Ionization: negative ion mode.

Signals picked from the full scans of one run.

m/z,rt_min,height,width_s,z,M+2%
164.897,0.15,4.2e1,16,-,-
250.943,0.19,3.9e1,31,-,-
302.790,0.31,3.4e1,18,-,-
159.895,0.58,5.3e1,38,-,-
164.895,0.61,3.9e1,14,-,-
248.942,0.63,3.7e1,32,-,-
161.896,0.65,4.0e1,33,-,-
272.958,0.71,1.1e3,5,-,-
288.936,0.71,8.8e2,5,-,-
402.918,0.71,7.2e2,4,-,-
532.877,0.71,7.0e2,4,-,-
516.899,0.71,6.8e2,4,1,56
418.895,0.71,6.4e2,4,-,-
274.960,0.71,4.8e2,4,-,-
548.855,0.71,4.5e2,4,-,-
304.915,0.71,4.5e2,5,-,-
662.837,0.71,3.7e2,4,-,-
500.922,0.71,3.3e2,4,-,-
174.955,0.71,3.0e2,6,-,-
534.877,0.71,3.0e2,4,-,-
386.941,0.71,2.6e2,4,-,-
290.940,0.71,1.9e2,4,-,-
564.830,0.71,1.4e2,4,-,-
273.962,0.73,4.5e2,4,-,-
146.960,0.73,1.3e2,5,-,-
114.989,0.73,7.5e1,5,-,-
158.978,0.75,3.6e2,6,-,-
466.807,0.80,1.2e2,6,-,-
333.061,0.83,6.0e2,5,-,-
245.043,0.85,8.4e2,4,-,-
195.050,0.85,7.0e2,4,1,-
317.057,0.85,2.9e2,3,-,-
129.020,0.85,5.5e1,5,-,-
165.039,0.87,2.9e2,4,-,-
237.063,0.87,1.2e2,4,-,-
565.050,0.88,1.4e3,7,1,-
606.077,0.92,7.9e2,6,-,-
342.115,0.94,3.8e2,3,-,-
1042.253,0.95,8.4e3,3,-,-
437.055,0.95,2.9e3,7,-,-
438.044,0.95,2.9e3,7,-,-
436.547,0.95,2.6e3,4,1,-
341.110,0.95,7.3e2,6,-,-
1468.395,0.95,5.2e2,3,-,-
859.084,0.95,4.9e2,4,1,-
372.043,0.95,4.1e2,5,-,-
1080.234,0.95,3.1e2,3,-,-
1479.307,0.95,2.1e2,3,-,-
179.057,0.95,1.7e2,4,-,-
1099.172,0.95,1.1e2,7,-,-
436.691,0.97,1.7e3,5,-,-
873.096,0.97,1.4e3,5,1,40
897.040,0.97,2.2e2,7,-,-
516.006,0.97,1.8e2,6,-,-
1010.143,0.97,1.4e2,4,-,-
976.196,0.97,1.4e2,5,-,-
1068.227,0.97,1.1e2,5,-,-
535.046,0.97,8.7e1,6,-,-
1352.061,0.97,6.7e1,5,-,-
602.019,0.97,4.5e1,6,-,-
911.054,0.99,1.0e3,7,1,44
436.375,0.99,8.2e2,6,1,-
133.012,0.99,5.3e2,14,-,-
115.003,0.99,3.4e2,14,-,-
1348.114,0.99,1.6e2,5,-,-
1366.076,0.99,1.5e2,5,1,90
571.972,0.99,1.5e2,8,-,-
437.820,0.99,1.3e2,6,-,-
1350.101,0.99,1.1e2,5,-,-
1386.063,0.99,9.5e1,4,-,-
1253.169,0.99,8.0e1,6,-,-
918.150,0.99,6.8e1,5,-,-
926.002,0.99,6.7e1,6,-,-
1063.036,1.00,1.3e2,9,1,97
214.903,1.00,9.0e1,8,-,-
1028.996,1.00,6.5e1,4,-,-
968.101,1.00,6.4e1,7,-,-
134.020,1.00,6.3e1,12,-,-
563.937,1.00,5.2e1,6,-,-
608.023,1.02,2.0e2,10,-,-
622.977,1.02,7.3e1,12,-,-
617.994,1.02,5.7e1,6,-,-
1103.014,1.02,4.5e1,7,-,-
436.269,1.04,3.4e1,6,-,-
248.945,1.04,3.3e1,5,-,-
625.987,1.05,2.3e2,13,1,61
215.907,1.05,6.6e1,13,-,-
257.896,1.05,5.0e1,12,-,-
618.980,1.05,4.2e1,7,-,-
254.900,1.05,3.7e1,6,-,-
214.905,1.07,1.0e2,9,-,-
210.907,1.07,8.8e1,12,-,-
396.920,1.07,3.9e1,9,-,-
799.958,1.09,3.6e1,8,-,-
259.898,1.09,3.5e1,12,-,-
216.905,1.11,1.5e2,13,-,-
322.957,1.11,1.1e2,7,-,-
212.906,1.11,7.4e1,11,-,-
215.905,1.11,7.0e1,8,-,-
260.894,1.11,6.9e1,14,-,-
218.907,1.11,6.5e1,12,-,-
392.922,1.11,6.3e1,8,-,-
213.907,1.12,1.1e2,11,-,-
324.955,1.12,5.5e1,7,-,-
262.934,1.12,4.9e1,8,-,-
611.977,1.12,4.7e1,7,-,-
320.957,1.12,4.2e1,4,-,-
450.835,1.14,3.3e1,5,-,-
644.174,1.22,4.4e1,15,-,-
160.894,1.22,4.2e1,13,-,-
423.038,1.28,1.3e3,5,-,-
859.082,1.28,1.1e2,4,-,-
781.228,1.28,9.2e1,8,-,-
605.194,1.29,2.2e3,4,1,-
443.144,1.29,8.9e2,5,-,-
703.170,1.29,3.7e2,3,1,-
515.168,1.29,2.5e2,3,-,-
739.223,1.29,2.3e2,4,-,-
733.081,1.29,1.7e2,3,-,-
658.108,1.29,1.3e2,4,-,-
767.255,1.29,1.2e2,3,-,-
1253.420,1.29,1.1e2,3,-,-
748.093,1.29,8.8e1,4,-,-
732.082,1.29,8.4e1,3,-,-
445.152,1.29,6.3e1,3,-,-
161.046,1.29,5.5e1,3,-,-
745.099,1.29,5.3e1,6,-,-
1042.252,1.31,1.6e3,4,1,29
160.893,1.34,5.3e1,16,-,-
913.036,1.34,4.5e1,5,-,-
491.963,1.38,4.5e1,10,-,-
537.980,1.38,4.5e1,7,-,-
436.559,1.39,1.3e2,6,-,-
361.998,1.41,7.7e1,11,-,-
358.992,1.41,3.8e1,8,-,-
306.077,1.43,4.9e2,4,-,-
272.090,1.43,1.2e2,4,-,-
551.026,1.43,6.2e1,4,-,-
254.081,1.43,4.1e1,5,-,-
802.047,1.43,4.0e1,4,-,-
1046.251,1.43,3.4e1,7,-,-
743.130,1.45,3.7e2,3,-,-
1099.164,1.45,3.3e2,3,-,-
191.019,1.45,2.7e2,6,-,-
917.145,1.45,2.1e2,3,-,-
111.009,1.45,1.7e2,6,-,-
318.902,1.45,1.5e2,7,-,-
316.902,1.45,1.0e2,7,-,-
315.901,1.45,9.9e1,9,-,-
317.899,1.45,6.2e1,9,-,-
1180.187,1.46,2.6e3,4,1,48
755.953,1.46,2.7e2,6,1,-
675.994,1.46,2.7e2,4,1,-
1619.232,1.46,2.3e2,3,-,-
1000.987,1.46,2.2e2,7,-,-
753.954,1.46,1.8e2,5,-,-
752.957,1.46,1.6e2,5,-,-
672.992,1.46,1.5e2,5,-,-
749.950,1.46,1.3e2,4,-,-
1356.201,1.46,1.3e2,4,-,-
670.005,1.46,1.2e2,6,-,-
751.956,1.46,1.2e2,4,-,-
1122.067,1.46,6.8e1,5,-,-
406.950,1.46,6.3e1,12,-,-
873.094,1.48,1.1e4,4,-,-
437.052,1.48,2.9e3,7,2,-
516.005,1.48,2.0e3,4,1,-
1366.072,1.48,1.1e3,5,1,87
372.042,1.48,9.8e2,5,1,-
877.097,1.48,5.3e2,4,-,-
438.394,1.48,4.3e2,4,-,-
437.814,1.48,3.3e2,4,-,-
436.806,1.48,2.6e2,3,-,-
1803.136,1.48,2.5e2,4,-,-
1118.039,1.48,2.2e2,7,1,-
435.715,1.48,2.0e2,5,-,-
674.000,1.48,1.9e2,4,-,-
438.555,1.48,1.9e2,5,-,-
998.977,1.48,1.8e2,4,-,-
1807.132,1.48,1.7e2,4,-,-
926.012,1.48,1.6e2,4,-,-
1365.070,1.48,1.5e2,5,-,-
1372.077,1.48,1.4e2,4,-,-
534.017,1.48,1.3e2,4,-,-
421.021,1.48,1.2e2,6,-,-
680.991,1.48,1.2e2,8,-,-
440.262,1.48,8.4e1,5,-,-
437.258,1.48,7.5e1,9,-,-
923.034,1.48,5.8e1,8,-,-
259.015,1.48,5.1e1,4,-,-
1468.395,1.50,5.5e2,5,1,40
911.053,1.50,4.1e2,5,1,42
1200.273,1.50,2.5e2,6,1,-
561.929,1.50,1.7e2,6,-,-
560.932,1.50,1.5e2,6,-,-
562.929,1.50,1.4e2,6,-,-
559.934,1.50,1.1e2,7,-,-
557.932,1.50,1.1e2,5,-,-
290.986,1.50,9.5e1,6,-,-
922.013,1.50,8.0e1,4,-,-
